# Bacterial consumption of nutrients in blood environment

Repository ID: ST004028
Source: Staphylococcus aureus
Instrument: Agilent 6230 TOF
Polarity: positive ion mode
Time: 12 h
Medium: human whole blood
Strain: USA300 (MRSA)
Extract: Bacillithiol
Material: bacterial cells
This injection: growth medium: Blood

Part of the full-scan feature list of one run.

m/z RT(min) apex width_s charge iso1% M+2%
326.895 10.22 9.9e3 40 - - -
263.144 10.22 9.8e3 20 - - -
190.052 10.24 2.0e4 41 - - -
61.047 10.24 1.1e4 28 - - -
263.152 10.25 9.1e3 11 - - -
90.980 10.27 4.3e4 44 - - -
132.007 10.27 3.3e4 41 - - -
173.036 10.27 1.8e4 41 - - -
141.111 10.29 1.1e4 11 - - -
242.933 10.29 1.0e4 35 - - -
336.113 10.29 8.3e3 11 - - -
344.260 10.30 3.0e4 13 1 20 -
243.186 10.30 1.9e4 8 - - -
149.023 10.30 1.6e4 49 - - -
197.125 10.30 1.3e4 29 - - -
133.131 10.30 1.3e4 17 - - -
321.204 10.30 9.7e3 11 - - -
243.182 10.32 1.7e4 17 - - -
280.126 10.32 9.6e3 14 - - -
257.111 10.34 1.1e4 8 - - -
111.050 10.34 9.4e3 45 - - -
449.090 10.34 8.1e3 7 - - -
717.064 10.35 8.0e3 19 - - -
711.059 10.37 2.3e4 18 1 29 -
465.058 10.37 1.2e4 11 - - -
61.084 10.37 8.0e3 62 - - -
143.123 10.39 1.3e4 56 - - -
749.011 10.39 1.1e4 17 1 29 45
727.030 10.39 1.1e4 16 - - -
200.073 10.39 8.6e3 9 - - -
689.074 10.42 2.7e4 19 1 33 33
277.114 10.42 8.9e3 15 - - -
673.100 10.44 4.4e4 37 - - -
429.308 10.45 8.6e3 13 - - -
654.120 10.47 1.0e4 30 - - -
257.106 10.54 2.8e4 9 - - -
675.099 10.54 1.0e4 37 - - -
298.136 10.54 8.2e3 11 - - -
146.115 10.55 2.0e4 19 - - -
449.084 10.57 7.8e3 11 - - -
